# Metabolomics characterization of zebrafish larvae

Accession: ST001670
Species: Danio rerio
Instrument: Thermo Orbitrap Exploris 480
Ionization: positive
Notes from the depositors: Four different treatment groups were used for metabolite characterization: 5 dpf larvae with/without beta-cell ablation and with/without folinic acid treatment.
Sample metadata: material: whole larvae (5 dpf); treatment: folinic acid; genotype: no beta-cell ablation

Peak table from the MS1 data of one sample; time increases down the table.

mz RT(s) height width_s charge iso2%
342.227 136 3.2e5 9 - -
279.196 136 2.2e5 11 - -
358.222 136 2.1e5 9 - -
237.112 136 2.0e5 6 - -
452.322 136 1.6e5 7 - -
300.217 136 1.6e5 9 - -
209.096 136 1.5e5 9 - -
484.399 136 1.4e5 5 - -
452.373 136 1.4e5 5 - -
159.117 136 1.4e5 11 - -
137.587 136 1.3e5 5 - -
310.201 136 1.3e5 8 - -
392.255 136 1.2e5 7 - -
325.237 136 1.2e5 10 - -
232.170 136 1.1e5 7 - -
518.192 136 1.1e5 6 - -
363.220 136 1.0e5 4 - -
532.331 136 9.9e4 5 - -
460.150 136 9.7e4 7 - -
239.107 136 9.3e4 7 - -
314.232 136 9.2e4 4 - -
508.273 136 8.5e4 3 - -
567.367 136 8.3e4 5 - -
543.208 136 8.1e4 4 - -
370.259 136 8.0e4 12 - -
389.112 137 4.4e5 6 - -
294.206 137 4.2e5 7 - -
621.400 137 3.2e5 11 - -
640.442 137 2.8e5 9 1 -
283.190 137 2.5e5 11 - -
427.353 137 2.4e5 5 - -
381.315 137 1.9e5 6 - -
257.057 137 1.9e5 5 - -
265.180 137 1.8e5 9 - -
323.185 137 1.5e5 12 - -
328.248 137 1.3e5 7 - -
473.266 137 1.2e5 7 - -
313.159 137 1.2e5 5 - -
343.169 137 1.1e5 12 - -
309.170 137 1.1e5 11 - -
291.232 137 9.4e4 5 - -
558.135 137 9.2e4 5 - -
149.060 137 9.1e4 5 - -
323.222 137 9.1e4 12 - -
369.183 137 9.0e4 4 - -
337.199 137 8.8e4 6 - -
253.195 137 8.0e4 5 - -
269.086 138 4.6e5 6 - -
297.243 138 3.5e5 9 1 -
390.195 138 2.7e5 7 - -
258.170 138 2.5e5 10 - -
311.222 138 2.4e5 16 - -
299.185 138 2.0e5 13 - -
812.544 138 1.7e5 10 1 -
274.084 138 1.6e5 5 - -
293.211 138 1.6e5 21 - -
255.195 138 1.5e5 10 - -
330.228 138 1.3e5 16 - -
232.137 138 1.1e5 7 - -
326.232 138 1.1e5 7 - -
236.128 138 9.3e4 6 - -
313.201 138 4.3e5 6 - -
271.190 138 3.3e5 7 - -
221.117 138 2.9e5 7 - -
293.175 138 2.7e5 11 - -
288.217 138 2.6e5 9 - -
345.185 138 2.4e5 10 - -
251.164 138 2.4e5 12 - -
193.101 138 2.1e5 6 - -
209.117 138 2.0e5 16 - -
222.103 138 2.0e5 5 - -
307.190 138 1.9e5 12 - -
241.180 138 1.8e5 7 - -
223.112 138 1.7e5 13 - -
256.154 138 1.5e5 8 - -
366.249 138 1.5e5 5 - -
286.238 138 1.3e5 11 - -
314.196 138 1.1e5 9 - -
239.201 138 1.1e5 7 - -
301.216 138 1.1e5 7 - -
221.096 138 1.0e5 7 - -
626.427 138 1.0e5 5 - -
358.259 138 9.7e4 10 - -
346.259 138 8.3e4 15 - -
530.315 138 8.3e4 5 - -
337.237 138 8.0e4 9 - -
233.154 138 7.8e4 4 - -
775.652 139 7.8e5 10 - -
295.190 139 7.4e5 7 1 -
583.602 139 6.3e5 10 - -
372.128 139 6.1e5 9 - -
339.253 139 5.5e5 10 1 -
250.180 139 5.2e5 5 - -
415.212 139 4.9e5 6 1 -
158.154 139 4.4e5 5 - -
510.249 139 4.1e5 6 1 -
344.243 139 4.0e5 14 1 -
267.159 139 3.8e5 11 - -
253.180 139 3.6e5 10 - -
302.150 139 3.5e5 5 - -
